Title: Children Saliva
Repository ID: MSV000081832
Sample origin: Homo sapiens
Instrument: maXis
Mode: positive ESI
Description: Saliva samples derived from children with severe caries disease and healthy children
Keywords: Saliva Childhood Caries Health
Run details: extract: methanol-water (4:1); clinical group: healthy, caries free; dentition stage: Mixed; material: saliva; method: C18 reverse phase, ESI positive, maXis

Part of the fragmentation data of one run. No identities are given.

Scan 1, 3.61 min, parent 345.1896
peak 100.0773 / 3563 | peak 140.0676 / 2540 | peak 163.0664 / 4430 | peak 171.0974 / 1672 | peak 207.0978 / 10000 | peak 208.0993 / 1951 | peak 252.0277 / 1145 | peak 269.1330 / 1301 | peak 270.7992 / 2973 | peak 283.1566 / 4181 | peak 285.1001 / 743 | peak 286.0988 / 4430 | peak 288.1424 / 2695 | peak 328.0884 / 1549 | peak 343.1523 / 2353

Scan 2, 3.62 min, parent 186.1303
peak 75.0170 / 1306 | peak 97.9902 / 1226 | peak 127.0943 / 2225 | peak 145.1028 / 1290 | peak 146.0077 / 1484 | peak 147.1154 / 839 | peak 163.1148 / 10000 | peak 163.9456 / 1097

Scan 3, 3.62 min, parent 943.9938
peak 305.1125 / 1620 | peak 359.9978 / 1519 | peak 367.1087 / 1620 | peak 368.1685 / 870 | peak 384.7430 / 911 | peak 419.2303 / 850 | peak 532.3324 / 1599 | peak 540.8187 / 1154 | peak 585.2401 / 972 | peak 649.8328 / 911 | peak 673.0075 / 1093 | peak 694.3402 / 1295 | peak 794.5135 / 1559 | peak 797.8965 / 911 | peak 825.4358 / 2247 | peak 830.5850 / 1437 | peak 912.7879 / 1458 | peak 943.9827 / 10000

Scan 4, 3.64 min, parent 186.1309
peak 79.0194 / 2377 | peak 99.0618 / 1995 | peak 127.0960 / 4753 | peak 145.1037 / 10000 | peak 146.1028 / 2213 | peak 163.1140 / 3799 | peak 168.1000 / 2240 | peak 181.1205 / 2705 | peak 186.1279 / 9316

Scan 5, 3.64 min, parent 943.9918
peak 83.0196 / 1576 | peak 337.1653 / 1138 | peak 452.8698 / 911 | peak 490.8867 / 1278 | peak 563.7416 / 963 | peak 610.8783 / 999 | peak 619.0477 / 1051 | peak 697.9482 / 840 | peak 723.9693 / 1104 | peak 729.8677 / 1733 | peak 788.0286 / 1191 | peak 794.9415 / 1366 | peak 811.6031 / 1138 | peak 820.0581 / 806 | peak 830.7313 / 806 | peak 850.9428 / 771 | peak 853.1918 / 945 | peak 943.9990 / 10000

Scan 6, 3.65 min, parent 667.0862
peak 185.9588 / 544 | peak 229.9164 / 881 | peak 269.9929 / 641 | peak 273.1057 / 728 | peak 373.9606 / 533 | peak 413.9182 / 630 | peak 434.9542 / 576 | peak 475.9825 / 935 | peak 538.8936 / 935 | peak 541.5559 / 1119 | peak 558.0327 / 1392 | peak 563.8527 / 641 | peak 577.0477 / 956 | peak 592.8516 / 696 | peak 622.0266 / 10000 | peak 623.0182 / 2598 | peak 624.0277 / 663 | peak 631.0981 / 544

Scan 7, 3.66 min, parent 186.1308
peak 101.0728 / 1552 | peak 107.0508 / 1295 | peak 114.9571 / 1515 | peak 127.0938 / 4070 | peak 128.0963 / 1862 | peak 143.0909 / 876 | peak 145.1031 / 6626 | peak 145.9276 / 949 | peak 146.0807 / 894 | peak 161.9649 / 1132 | peak 163.1169 / 10000 | peak 164.1047 / 1843 | peak 168.0979 / 2062 | peak 181.1261 / 3140 | peak 181.9538 / 985

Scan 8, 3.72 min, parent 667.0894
peak 167.9262 / 2529 | peak 227.9257 / 1868 | peak 329.9519 / 2108 | peak 371.8164 / 1777 | peak 393.0049 / 1807 | peak 393.9664 / 2410 | peak 407.2704 / 1958 | peak 438.8896 / 2079 | peak 475.9890 / 2681 | peak 492.8106 / 2260 | peak 498.1860 / 2169 | peak 510.9849 / 2771 | peak 524.8799 / 1927 | peak 540.0189 / 1958 | peak 572.0284 / 2079 | peak 606.7313 / 1868 | peak 622.0264 / 10000 | peak 623.0410 / 1898

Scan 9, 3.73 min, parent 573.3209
peak 163.0718 / 932 | peak 177.0899 / 7861 | peak 178.0865 / 907 | peak 195.0985 / 1763 | peak 207.0986 / 9985 | peak 227.1333 / 1298 | peak 239.1366 / 932 | peak 269.1284 / 1335 | peak 283.1531 / 10000 | peak 284.1560 / 1473 | peak 315.1765 / 7002 | peak 316.1794 / 2115 | peak 447.2888 / 731 | peak 485.3254 / 932 | peak 516.7727 / 869 | peak 541.2892 / 3262 | peak 541.7377 / 932 | peak 542.3096 / 768

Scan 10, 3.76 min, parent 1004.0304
peak 140.0655 / 1323 | peak 342.8469 / 1307 | peak 351.1725 / 845 | peak 410.0255 / 1053 | peak 539.8737 / 798 | peak 551.2042 / 1339 | peak 679.1339 / 750 | peak 758.4568 / 1085 | peak 791.1033 / 781 | peak 814.0665 / 1244 | peak 828.6809 / 1037 | peak 828.9919 / 941 | peak 921.9955 / 1515 | peak 940.1279 / 845 | peak 943.9920 / 10000 | peak 945.0179 / 1356 | peak 947.0098 / 781 | peak 968.6378 / 814

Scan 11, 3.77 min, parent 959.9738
peak 208.0883 / 2559 | peak 348.0305 / 1661 | peak 381.0441 / 1528 | peak 448.0727 / 2659 | peak 522.9963 / 2590 | peak 542.7405 / 2126 | peak 578.7537 / 1694 | peak 581.9565 / 1893 | peak 597.6627 / 1694 | peak 639.8643 / 1661 | peak 658.7321 / 2059 | peak 666.9028 / 1960 | peak 766.3036 / 3423 | peak 846.3256 / 2260 | peak 850.9160 / 2358 | peak 909.9579 / 2590 | peak 957.9590 / 1495 | peak 959.9690 / 10000

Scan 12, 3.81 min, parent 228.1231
peak 123.0802 / 1549 | peak 185.9175 / 269 | peak 186.9537 / 1033 | peak 189.9539 / 1777 | peak 193.1166 / 1281 | peak 195.1346 / 661 | peak 204.9733 / 992 | peak 208.9908 / 1674 | peak 213.1491 / 2375 | peak 228.1197 / 10000

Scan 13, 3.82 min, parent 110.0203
peak 79.0151 / 478 | peak 82.9947 / 3625 | peak 87.0025 / 5854 | peak 99.0116 / 4224 | peak 110.0182 / 10000

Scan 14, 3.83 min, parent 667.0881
peak 170.9521 / 1075 | peak 213.0589 / 604 | peak 240.9722 / 619 | peak 378.1016 / 928 | peak 413.9650 / 1090 | peak 478.0068 / 1119 | peak 496.0104 / 1208 | peak 528.9196 / 648 | peak 548.5615 / 854 | peak 562.7292 / 781 | peak 582.1218 / 1311 | peak 598.0768 / 766 | peak 622.0333 / 10000 | peak 623.0380 / 1282 | peak 632.6480 / 560 | peak 652.0690 / 751 | peak 664.2556 / 1002

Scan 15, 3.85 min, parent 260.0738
peak 91.0364 / 2527 | peak 121.0889 / 1542 | peak 131.0682 / 1542 | peak 167.0170 / 5737 | peak 177.1670 / 1842 | peak 183.9893 / 1392 | peak 184.0473 / 2441 | peak 199.9662 / 750 | peak 237.9273 / 1285 | peak 240.0702 / 3362 | peak 243.0802 / 1178 | peak 258.0219 / 792 | peak 258.0796 / 1328 | peak 258.1023 / 1692 | peak 260.0752 / 10000

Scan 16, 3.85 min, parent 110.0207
peak 86.9989 / 1256 | peak 99.0118 / 10000 | peak 99.9484 / 2095 | peak 110.0214 / 8271

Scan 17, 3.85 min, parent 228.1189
peak 145.9509 / 1008 | peak 153.0423 / 1975 | peak 170.0784 / 1338 | peak 188.0064 / 2058 | peak 193.1530 / 1193 | peak 209.1537 / 1378 | peak 228.1220 / 10000

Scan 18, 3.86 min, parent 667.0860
peak 207.0169 / 1292 | peak 245.9340 / 1646 | peak 291.9396 / 2101 | peak 292.9191 / 1417 | peak 311.0083 / 1469 | peak 360.2550 / 1494 | peak 366.1579 / 1570 | peak 399.1808 / 1848 | peak 442.9513 / 1898 | peak 473.9687 / 1443 | peak 475.9948 / 2480 | peak 539.8440 / 1316 | peak 540.0114 / 3469 | peak 584.9545 / 1797 | peak 607.0179 / 1823 | peak 622.0252 / 10000 | peak 623.0245 / 4709 | peak 627.9284 / 1367

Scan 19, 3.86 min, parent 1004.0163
peak 197.1183 / 820 | peak 330.9315 / 1088 | peak 566.6510 / 1718 | peak 656.7606 / 649 | peak 720.1013 / 630 | peak 725.1529 / 992 | peak 729.0739 / 916 | peak 757.0975 / 1355 | peak 772.8157 / 801 | peak 858.2953 / 1908 | peak 908.8912 / 1240 | peak 940.9005 / 1680 | peak 943.9977 / 10000 | peak 944.1143 / 1794 | peak 944.8702 / 668 | peak 945.0051 / 3245 | peak 945.9785 / 1240 | peak 946.2636 / 553

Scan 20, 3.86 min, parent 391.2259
peak 139.1111 / 1587 | peak 149.0188 / 1143 | peak 177.0887 / 10000 | peak 207.0976 / 2095 | peak 225.1028 / 2412 | peak 283.1446 / 1301 | peak 305.8573 / 2349 | peak 307.8351 / 1460 | peak 325.9876 / 2063 | peak 327.1790 / 2476 | peak 331.0970 / 825 | peak 343.2556 / 2126 | peak 343.8588 / 1333 | peak 345.1926 / 2126 | peak 371.0307 / 1492 | peak 377.2157 / 2000 | peak 385.1882 / 667 | peak 389.2596 / 2095

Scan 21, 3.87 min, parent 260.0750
peak 131.0577 / 626 | peak 149.1236 / 456 | peak 167.0130 / 4651 | peak 167.0450 / 677 | peak 176.1059 / 898 | peak 184.0468 / 1633 | peak 186.9644 / 368 | peak 196.9155 / 353 | peak 204.0560 / 442 | peak 205.0326 / 670 | peak 205.0641 / 684 | peak 216.1951 / 905 | peak 236.9107 / 478 | peak 240.0685 / 1854 | peak 241.2344 / 375 | peak 258.0498 / 471 | peak 258.0799 / 3960 | peak 260.0771 / 10000

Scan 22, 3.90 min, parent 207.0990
peak 125.9843 / 1410 | peak 139.0074 / 1099 | peak 163.1100 / 824 | peak 177.0871 / 10000 | peak 207.0955 / 3828

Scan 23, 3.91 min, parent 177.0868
peak 106.9945 / 929 | peak 150.0098 / 699 | peak 153.0275 / 1132 | peak 153.9383 / 929 | peak 158.9635 / 1260 | peak 177.0882 / 10000

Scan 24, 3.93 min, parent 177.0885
peak 153.9435 / 1438 | peak 158.0089 / 1843 | peak 172.0448 / 297 | peak 177.0889 / 10000

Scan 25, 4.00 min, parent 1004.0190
peak 307.7989 / 674 | peak 572.8995 / 906 | peak 576.8634 / 886 | peak 648.7029 / 906 | peak 659.2872 / 790 | peak 689.5839 / 1098 | peak 772.9575 / 963 | peak 859.4336 / 925 | peak 871.8887 / 886 | peak 943.9966 / 10000 | peak 944.1333 / 1580 | peak 944.5743 / 1194 | peak 945.0054 / 1849 | peak 946.1117 / 925

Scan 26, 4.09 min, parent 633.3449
peak 163.0758 / 1520 | peak 165.0841 / 2607 | peak 177.0875 / 1486 | peak 207.0992 / 10000 | peak 210.1102 / 1710 | peak 225.1076 / 2607 | peak 237.1116 / 1848 | peak 239.1207 / 2556 | peak 283.1496 / 5991 | peak 315.1826 / 1675 | peak 467.7031 / 1624 | peak 476.2598 / 1589 | peak 521.2802 / 1589 | peak 539.2639 / 1503 | peak 576.5693 / 1503 | peak 585.3210 / 1554 | peak 615.3070 / 1710 | peak 616.3543 / 1486

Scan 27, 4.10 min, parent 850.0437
peak 228.1213 / 2118 | peak 299.2610 / 2177 | peak 326.8575 / 2942 | peak 373.0080 / 1765 | peak 380.8039 / 1941 | peak 411.9393 / 1912 | peak 432.9342 / 2412 | peak 465.7795 / 2000 | peak 468.2447 / 2147 | peak 543.9525 / 2177 | peak 563.9671 / 4736 | peak 583.9885 / 2471 | peak 688.8565 / 2029 | peak 807.9995 / 10000 | peak 808.9793 / 2441 | peak 809.0094 / 2029 | peak 814.2927 / 1647 | peak 850.0512 / 7793

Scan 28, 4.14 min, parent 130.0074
peak 78.9959 / 511 | peak 86.0201 / 2993 | peak 120.0255 / 2117 | peak 130.0097 / 10000

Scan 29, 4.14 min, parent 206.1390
peak 96.0816 / 1091 | peak 111.1453 / 392 | peak 138.1311 / 1356 | peak 165.1357 / 2335 | peak 183.1264 / 853 | peak 206.1353 / 10000

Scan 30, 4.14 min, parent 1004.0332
peak 228.1149 / 1068 | peak 249.1466 / 1418 | peak 275.1597 / 1105 | peak 415.1466 / 1492 | peak 416.8236 / 976 | peak 462.6979 / 1307 | peak 494.7253 / 1160 | peak 546.6688 / 902 | peak 626.3043 / 994 | peak 707.9288 / 1142 | peak 753.7940 / 884 | peak 759.9820 / 1676 | peak 800.5131 / 1989 | peak 810.3569 / 1068 | peak 943.9947 / 10000 | peak 945.0133 / 2081 | peak 976.9839 / 1215 | peak 1002.0093 / 1050

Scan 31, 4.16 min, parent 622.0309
peak 218.0550 / 347 | peak 225.9197 / 326 | peak 230.9240 / 438 | peak 239.1246 / 289 | peak 271.9371 / 311 | peak 290.9281 / 394 | peak 331.9444 / 369 | peak 341.2390 / 282 | peak 351.9501 / 311 | peak 354.9456 / 297 | peak 393.9632 / 347 | peak 394.9716 / 289 | peak 413.9763 / 637 | peak 456.0020 / 365 | peak 475.9927 / 434 | peak 540.0007 / 1093 | peak 542.8058 / 304 | peak 622.0331 / 10000

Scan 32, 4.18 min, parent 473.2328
peak 158.9756 / 895 | peak 207.0950 / 707 | peak 207.1153 / 619 | peak 221.1127 / 862 | peak 249.2034 / 994 | peak 264.1167 / 586 | peak 306.2506 / 707 | peak 313.2010 / 784 | peak 320.9373 / 729 | peak 331.0009 / 608 | peak 369.1652 / 862 | peak 381.1614 / 906 | peak 393.6959 / 309 | peak 401.3085 / 199 | peak 432.2766 / 486 | peak 444.3448 / 254 | peak 469.7257 / 254 | peak 473.2312 / 10000

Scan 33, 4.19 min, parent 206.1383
peak 84.9592 / 1190 | peak 103.0780 / 1401 | peak 109.1029 / 1305 | peak 111.1182 / 1439 | peak 138.1303 / 4741 | peak 165.1338 / 2898 | peak 170.1199 / 902 | peak 175.0360 / 1036 | peak 177.0872 / 307 | peak 183.1395 / 1862 | peak 188.0356 / 1362 | peak 206.1358 / 10000

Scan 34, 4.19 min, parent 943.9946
peak 158.9660 / 946 | peak 305.2406 / 1147 | peak 329.0466 / 769 | peak 333.9611 / 668 | peak 425.0072 / 668 | peak 509.0313 / 681 | peak 513.6592 / 706 | peak 576.8752 / 530 | peak 614.9141 / 681 | peak 624.1823 / 593 | peak 676.7195 / 744 | peak 686.8845 / 757 | peak 732.4056 / 757 | peak 828.7895 / 795 | peak 853.2115 / 668 | peak 904.8965 / 858 | peak 925.4307 / 1047 | peak 943.9919 / 10000

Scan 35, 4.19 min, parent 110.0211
peak 87.0032 / 4224 | peak 89.5105 / 2717 | peak 98.0147 / 1484 | peak 98.5137 / 10000 | peak 99.5124 / 2878 | peak 99.7897 / 502 | peak 110.0188 / 2397

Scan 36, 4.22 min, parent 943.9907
peak 191.0927 / 1978 | peak 326.9903 / 1310 | peak 357.1688 / 1678 | peak 433.9348 / 1241 | peak 490.0807 / 1196 | peak 505.3065 / 1310 | peak 522.0910 / 1333 | peak 531.9955 / 1541 | peak 625.6314 / 1379 | peak 733.8220 / 942 | peak 735.9517 / 1541 | peak 772.2196 / 2230 | peak 774.7370 / 851 | peak 780.8668 / 1218 | peak 798.4771 / 1058 | peak 809.5368 / 1011 | peak 903.0063 / 1471 | peak 943.9896 / 10000

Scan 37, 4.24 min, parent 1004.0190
peak 258.0928 / 1006 | peak 347.2348 / 1124 | peak 358.9578 / 1322 | peak 374.0735 / 1381 | peak 384.6907 / 1046 | peak 536.0160 / 1499 | peak 559.0382 / 1440 | peak 591.0115 / 1105 | peak 654.8804 / 1046 | peak 706.0848 / 1006 | peak 719.7590 / 1046 | peak 836.4151 / 2190 | peak 850.7609 / 1164 | peak 884.8655 / 1144 | peak 890.6304 / 1262 | peak 921.9966 / 1164 | peak 943.9905 / 10000 | peak 1001.1620 / 2446

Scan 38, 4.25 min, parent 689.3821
peak 177.0859 / 3359 | peak 178.0949 / 1680 | peak 207.0967 / 4749 | peak 239.1216 / 2336 | peak 267.1350 / 3899 | peak 268.1537 / 1892 | peak 283.1537 / 2433 | peak 284.1625 / 1969 | peak 338.0962 / 2605 | peak 487.2406 / 1873 | peak 522.2339 / 1969 | peak 535.2513 / 2104 | peak 561.2906 / 1719 | peak 593.2937 / 4634 | peak 625.3251 / 5713 | peak 651.0627 / 1873 | peak 657.3508 / 10000 | peak 658.3467 / 2336

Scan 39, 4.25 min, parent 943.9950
peak 181.0824 / 3535 | peak 249.1177 / 2964 | peak 282.8850 / 2749 | peak 403.0516 / 2500 | peak 452.9777 / 2964 | peak 467.9402 / 1964 | peak 490.7148 / 2607 | peak 529.6691 / 1893 | peak 558.0284 / 1964 | peak 588.9969 / 3108 | peak 599.7854 / 1964 | peak 611.0353 / 2107 | peak 612.9878 / 3821 | peak 630.0732 / 2393 | peak 754.0457 / 2893 | peak 784.9199 / 2107 | peak 852.9701 / 2250 | peak 943.9816 / 10000

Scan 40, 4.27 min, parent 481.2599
peak 177.0884 / 10000 | peak 179.0690 / 1396 | peak 207.0995 / 6982 | peak 213.0459 / 1550 | peak 267.1196 / 2402 | peak 283.1477 / 7734 | peak 297.0789 / 1124 | peak 313.0437 / 1073 | peak 322.0297 / 1379 | peak 329.1937 / 2028 | peak 343.1592 / 1210 | peak 359.2048 / 9131 | peak 360.2025 / 2810 | peak 377.2224 / 1107 | peak 382.7720 / 1005 | peak 389.2117 / 3118 | peak 407.2272 / 1976 | peak 426.2230 / 1039

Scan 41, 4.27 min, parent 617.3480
peak 165.0886 / 1572 | peak 171.0983 / 1539 | peak 177.0864 / 5317 | peak 195.1018 / 3208 | peak 207.0986 / 6240 | peak 271.1522 / 3840 | peak 283.1494 / 6367 | peak 283.2218 / 1604 | peak 285.1801 / 1864 | peak 287.0283 / 1880 | peak 315.1739 / 1653 | peak 320.7631 / 1248 | peak 356.0825 / 1588 | peak 359.2034 / 3550 | peak 377.2086 / 2593 | peak 553.3083 / 1490 | peak 585.3220 / 10000 | peak 586.3287 / 2285

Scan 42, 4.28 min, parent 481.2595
peak 133.0876 / 2146 | peak 177.0855 / 10000 | peak 207.0976 / 8232 | peak 208.0944 / 2288 | peak 217.0430 / 1650 | peak 242.9924 / 1769 | peak 253.1380 / 3916 | peak 263.1687 / 1698 | peak 283.1564 / 6392 | peak 284.1523 / 4246 | peak 343.1659 / 2524 | peak 348.7918 / 2264 | peak 359.2061 / 9409 | peak 360.2008 / 2288 | peak 379.2238 / 1627 | peak 404.9264 / 2264 | peak 407.2192 / 1415 | peak 443.1752 / 1510

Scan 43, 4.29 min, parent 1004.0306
peak 178.0930 / 2225 | peak 256.1185 / 2695 | peak 259.0648 / 1818 | peak 430.1534 / 1567 | peak 581.9377 / 1724 | peak 647.2781 / 1881 | peak 653.6956 / 2351 | peak 698.9921 / 2131 | peak 888.2498 / 2289 | peak 892.7363 / 2383 | peak 901.6535 / 1693 | peak 912.5775 / 2131 | peak 916.9415 / 2695 | peak 943.9869 / 10000 | peak 944.0059 / 9434 | peak 944.9758 / 2069 | peak 945.0544 / 1912 | peak 946.0237 / 2195

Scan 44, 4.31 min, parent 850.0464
peak 321.9406 / 2988 | peak 333.2090 / 2781 | peak 409.1628 / 2739 | peak 449.8910 / 2739 | peak 476.8131 / 2532 | peak 500.9960 / 3196 | peak 553.9714 / 2324 | peak 577.8906 / 3071 | peak 603.9434 / 2324 | peak 655.9498 / 2905 | peak 675.9783 / 2656 | peak 721.1572 / 2283 | peak 794.8591 / 2615 | peak 807.9993 / 10000 | peak 809.0032 / 3113 | peak 809.0494 / 4399 | peak 809.2859 / 2324 | peak 810.8881 / 3196

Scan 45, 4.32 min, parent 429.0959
peak 103.0569 / 638 | peak 107.0868 / 716 | peak 109.0103 / 615 | peak 139.0205 / 685 | peak 140.0274 / 599 | peak 165.0894 / 560 | peak 167.0138 / 1969 | peak 184.0415 / 1074 | peak 244.0295 / 662 | peak 333.0257 / 794 | peak 349.0851 / 615 | peak 367.0739 / 1089 | peak 368.9589 / 817 | peak 387.0056 / 716 | peak 392.2390 / 638 | peak 411.1266 / 576 | peak 427.3878 / 654 | peak 429.0956 / 10000

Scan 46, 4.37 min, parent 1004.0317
peak 199.0926 / 1494 | peak 270.8614 / 1230 | peak 331.9875 / 1494 | peak 475.9433 / 1077 | peak 562.7994 / 1560 | peak 598.9443 / 1890 | peak 637.8165 / 1121 | peak 653.7331 / 1428 | peak 703.9516 / 1538 | peak 713.0955 / 1318 | peak 734.7119 / 1099 | peak 796.6915 / 1143 | peak 843.0629 / 1143 | peak 922.0142 / 1099 | peak 943.9983 / 10000 | peak 944.9913 / 4109 | peak 945.1234 / 1099 | peak 946.0042 / 1099

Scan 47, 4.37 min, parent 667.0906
peak 226.0587 / 2175 | peak 226.1087 / 1666 | peak 290.9434 / 1057 | peak 307.9487 / 1301 | peak 310.1490 / 1647 | peak 313.1820 / 1158 | peak 316.9583 / 1910 | peak 334.8625 / 1057 | peak 335.0340 / 1301 | peak 393.9684 / 1097 | peak 413.9845 / 1464 | peak 415.9859 / 2155 | peak 479.0284 / 1403 | peak 539.9993 / 1219 | peak 608.3050 / 1057 | peak 622.0304 / 10000 | peak 623.0419 / 3760 | peak 639.2561 / 1219

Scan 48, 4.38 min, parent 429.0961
peak 143.1037 / 9583 | peak 167.0177 / 10000 | peak 197.0658 / 7607 | peak 239.1194 / 6357 | peak 259.1728 / 5000 | peak 307.9485 / 8958 | peak 334.6924 / 5000 | peak 337.1452 / 8232 | peak 342.1709 / 8440 | peak 354.0328 / 3021 | peak 367.0845 / 7398 | peak 387.0787 / 5833 | peak 404.2554 / 5833

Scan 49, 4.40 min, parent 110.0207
peak 78.9997 / 7080 | peak 82.9983 / 7207 | peak 87.0018 / 7642 | peak 88.0000 / 1180 | peak 99.0117 / 5093 | peak 110.0210 / 10000

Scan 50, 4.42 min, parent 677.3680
peak 163.0769 / 2236 | peak 191.1010 / 1698 | peak 207.0999 / 10000 | peak 208.0967 / 1967 | peak 239.1219 / 3374 | peak 240.1259 / 1573 | peak 269.1348 / 4451 | peak 283.1508 / 4058 | peak 313.1580 / 2174 | peak 315.1791 / 3105 | peak 325.1705 / 1987 | peak 359.2165 / 4885 | peak 472.8017 / 2257 | peak 476.2405 / 2340 | peak 552.2745 / 3333 | peak 583.2930 / 2029 | peak 613.3307 / 1863 | peak 615.3313 / 2920

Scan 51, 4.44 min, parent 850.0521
peak 133.0519 / 1226 | peak 226.1070 / 1145 | peak 228.1281 / 1290 | peak 350.9655 / 968 | peak 404.8465 / 1032 | peak 465.8635 / 1032 | peak 583.9748 / 2000 | peak 589.6827 / 1936 | peak 635.9733 / 1226 | peak 648.3062 / 919 | peak 702.1129 / 887 | peak 749.9072 / 1371 | peak 769.1335 / 984 | peak 798.8961 / 903 | peak 808.0043 / 10000 | peak 809.0162 / 2274 | peak 834.1750 / 1016 | peak 850.0498 / 5840

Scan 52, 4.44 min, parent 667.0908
peak 165.0007 / 984 | peak 227.9220 / 1639 | peak 337.8903 / 820 | peak 393.9728 / 1311 | peak 396.1778 / 1329 | peak 476.0148 / 1421 | peak 480.9646 / 1129 | peak 496.0057 / 2258 | peak 511.0436 / 1020 | peak 550.0344 / 1129 | peak 582.7231 / 1511 | peak 583.3013 / 911 | peak 605.6627 / 747 | peak 621.9839 / 1257 | peak 622.0275 / 10000 | peak 623.0374 / 947 | peak 627.0982 / 1913 | peak 639.3408 / 892

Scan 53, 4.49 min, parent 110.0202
peak 87.0051 / 9745 | peak 99.0149 / 7285 | peak 102.0327 / 4236 | peak 110.0227 / 10000

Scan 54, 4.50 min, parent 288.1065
peak 85.0687 / 481 | peak 113.9660 / 503 | peak 131.0591 / 324 | peak 148.0728 / 508 | peak 167.0152 / 1232 | peak 168.0254 / 773 | peak 204.1360 / 578 | peak 220.1285 / 443 | peak 228.1226 / 395 | peak 228.1950 / 335 | peak 239.9093 / 373 | peak 243.8812 / 341 | peak 246.0345 / 476 | peak 247.0808 / 449 | peak 253.2085 / 427 | peak 264.9063 / 443 | peak 268.1012 / 2454 | peak 288.1048 / 10000

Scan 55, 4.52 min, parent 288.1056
peak 103.0515 / 672 | peak 105.0458 / 862 | peak 136.0806 / 812 | peak 166.0347 / 1504 | peak 167.0162 / 3450 | peak 177.0903 / 812 | peak 184.0428 / 1465 | peak 187.0167 / 732 | peak 221.1441 / 862 | peak 228.1198 / 833 | peak 229.1232 / 792 | peak 231.1260 / 883 | peak 250.0970 / 511 | peak 255.2323 / 682 | peak 268.1031 / 2898 | peak 286.1122 / 1896 | peak 288.1066 / 10000

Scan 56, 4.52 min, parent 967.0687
peak 356.9240 / 483 | peak 370.9718 / 438 | peak 381.9618 / 413 | peak 405.0413 / 403 | peak 677.9754 / 478 | peak 789.9854 / 1509 | peak 790.9957 / 856 | peak 922.0102 / 10000 | peak 923.0108 / 1588 | peak 924.0060 / 428

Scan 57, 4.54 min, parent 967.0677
peak 453.9498 / 425 | peak 677.9835 / 1143 | peak 789.9941 / 592 | peak 922.0127 / 10000 | peak 923.0112 / 1848

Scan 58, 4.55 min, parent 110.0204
peak 87.0053 / 10000 | peak 110.0231 / 9121

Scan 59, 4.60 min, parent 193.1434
peak 82.0673 / 2605 | peak 83.0730 / 10000 | peak 84.0812 / 4707 | peak 85.0928 / 1670 | peak 96.0850 / 1185 | peak 128.1160 / 935 | peak 138.1362 / 1052

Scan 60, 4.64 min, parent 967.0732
peak 223.1198 / 415 | peak 248.9323 / 403 | peak 293.1986 / 495 | peak 299.9363 / 549 | peak 677.9968 / 952 | peak 790.0004 / 1132 | peak 922.0131 / 10000 | peak 923.0138 / 1048 | peak 924.0150 / 792

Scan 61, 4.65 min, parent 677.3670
peak 195.1019 / 2681 | peak 226.9034 / 2639 | peak 269.1310 / 10000 | peak 283.1533 / 7490 | peak 284.1579 / 6978 | peak 299.1497 / 2595 | peak 315.1747 / 8853 | peak 316.1902 / 3701 | peak 331.1752 / 5913 | peak 345.1888 / 4639 | peak 394.1562 / 3105 | peak 399.1691 / 2595 | peak 413.1279 / 4680 | peak 445.0412 / 3403 | peak 477.2375 / 4084 | peak 597.3126 / 2340 | peak 645.3729 / 2340 | peak 653.1234 / 2383

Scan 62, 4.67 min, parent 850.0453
peak 229.9211 / 1678 | peak 248.9070 / 2554 | peak 299.9306 / 922 | peak 344.9237 / 1772 | peak 359.9478 / 3191 | peak 405.0085 / 1182 | peak 471.0712 / 1371 | peak 523.9633 / 1252 | peak 583.9738 / 1277 | peak 660.7366 / 1584 | peak 675.9776 / 2812 | peak 702.7139 / 922 | peak 705.6629 / 1324 | peak 792.9880 / 2198 | peak 802.5931 / 1182 | peak 807.9992 / 10000 | peak 834.5885 / 1277 | peak 850.0408 / 2388

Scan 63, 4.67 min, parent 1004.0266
peak 194.0761 / 1475 | peak 353.0153 / 899 | peak 484.0219 / 1511 | peak 617.8982 / 1169 | peak 697.1384 / 737 | peak 723.8820 / 899 | peak 773.0772 / 792 | peak 840.8665 / 935 | peak 841.5627 / 917 | peak 857.6828 / 701 | peak 870.8120 / 792 | peak 881.8185 / 935 | peak 902.0163 / 756 | peak 943.9172 / 845 | peak 943.9877 / 10000 | peak 945.0021 / 2627 | peak 960.9105 / 1007 | peak 981.0053 / 701

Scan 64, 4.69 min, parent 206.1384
peak 125.9874 / 1284 | peak 166.9604 / 977 | peak 170.1196 / 1121 | peak 188.1265 / 3057 | peak 206.1412 / 10000

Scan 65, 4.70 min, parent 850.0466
peak 227.9264 / 2214 | peak 228.1235 / 3542 | peak 261.1594 / 3396 | peak 327.3693 / 2214 | peak 350.9612 / 2399 | peak 391.9308 / 2030 | peak 538.2137 / 2656 | peak 543.9509 / 3101 | peak 553.0406 / 2693 | peak 567.1423 / 3062 | peak 620.9562 / 2103 | peak 624.0657 / 2620 | peak 638.8592 / 2103 | peak 677.9760 / 2362 | peak 682.7234 / 1992 | peak 788.8316 / 2693 | peak 808.0037 / 10000 | peak 850.0465 / 4724

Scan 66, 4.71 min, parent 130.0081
peak 86.0176 / 1362 | peak 88.9790 / 2031 | peak 97.0169 / 2031 | peak 102.0187 / 2494 | peak 113.0595 / 3984 | peak 114.9742 / 1902 | peak 120.0199 / 3496 | peak 130.0089 / 10000

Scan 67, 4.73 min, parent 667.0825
peak 226.9124 / 1471 | peak 250.9135 / 3433 | peak 256.8453 / 1935 | peak 312.8432 / 1526 | peak 314.3787 / 1989 | peak 328.8253 / 1172 | peak 417.9563 / 1526 | peak 478.0031 / 1499 | peak 540.0233 / 2262 | peak 558.9612 / 1389 | peak 584.8743 / 1935 | peak 591.1588 / 1417 | peak 600.0229 / 1117 | peak 622.0340 / 10000 | peak 622.4048 / 1471 | peak 623.0361 / 1826 | peak 624.0306 / 1553 | peak 624.0701 / 1362

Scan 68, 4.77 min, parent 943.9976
peak 167.0165 / 2434 | peak 244.9089 / 1414 | peak 298.9355 / 1544 | peak 307.1154 / 1910 | peak 354.0228 / 1388 | peak 364.7767 / 1675 | peak 417.2031 / 1152 | peak 454.1444 / 1859 | peak 506.2613 / 1727 | peak 545.9540 / 2461 | peak 594.2623 / 1230 | peak 616.9739 / 1283 | peak 735.8905 / 1230 | peak 794.9230 / 1727 | peak 855.1584 / 1388 | peak 884.8026 / 1309 | peak 938.5539 / 2695 | peak 943.9921 / 10000

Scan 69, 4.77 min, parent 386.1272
peak 100.1210 / 2361 | peak 174.9863 / 2986 | peak 185.0854 / 2534 | peak 229.1075 / 2847 | peak 230.1165 / 10000 | peak 247.0345 / 2952 | peak 286.1760 / 1841 | peak 295.2244 / 2153 | peak 305.0983 / 3230 | peak 320.1479 / 1666 | peak 328.0862 / 1945 | peak 329.1808 / 3611 | peak 350.9267 / 417 | peak 351.1399 / 1736 | peak 351.1789 / 2291 | peak 363.2288 / 1945 | peak 367.0485 / 1875 | peak 386.1228 / 8228

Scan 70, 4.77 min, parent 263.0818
peak 169.0109 / 809 | peak 185.1833 / 602 | peak 190.0652 / 1307 | peak 205.9853 / 685 | peak 206.0806 / 757 | peak 219.0974 / 799 | peak 223.8643 / 986 | peak 234.0731 / 467 | peak 234.0979 / 187 | peak 263.0815 / 10000

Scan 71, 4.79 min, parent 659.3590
peak 163.0728 / 3115 | peak 177.0874 / 10000 | peak 207.1044 / 2776 | peak 269.1397 / 1949 | peak 299.9413 / 1949 | peak 301.1695 / 1610 | peak 305.0226 / 2310 | peak 329.2170 / 1886 | peak 331.0641 / 1949 | peak 331.9185 / 1970 | peak 345.1815 / 2522 | peak 346.1937 / 2076 | peak 485.1726 / 1610 | peak 551.2756 / 2649 | peak 571.4822 / 2119 | peak 597.3317 / 1716 | peak 614.0546 / 1801 | peak 659.3646 / 2373

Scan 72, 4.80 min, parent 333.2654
peak 112.0403 / 2898 | peak 121.0991 / 2737 | peak 137.1292 / 2280 | peak 159.0393 / 1726 | peak 261.0721 / 2507 | peak 261.2196 / 424 | peak 267.8705 / 1108 | peak 279.1388 / 1726 | peak 279.2355 / 10000 | peak 279.2642 / 3030 | peak 290.1042 / 1987 | peak 309.2104 / 1792 | peak 310.1202 / 1302 | peak 317.3071 / 1597

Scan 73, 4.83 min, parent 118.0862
peak 100.1088 / 2617 | peak 118.0860 / 10000

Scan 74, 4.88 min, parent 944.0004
peak 269.1360 / 1337 | peak 317.0605 / 930 | peak 391.2382 / 795 | peak 442.9600 / 1744 | peak 494.8445 / 872 | peak 524.9839 / 1880 | peak 599.8241 / 1279 | peak 648.8604 / 1202 | peak 650.9763 / 213 | peak 723.2306 / 562 | peak 728.8160 / 446 | peak 750.9411 / 1395 | peak 772.8479 / 1047 | peak 807.8197 / 969 | peak 881.9448 / 1105 | peak 910.4246 / 1356 | peak 910.8483 / 678 | peak 943.9941 / 10000
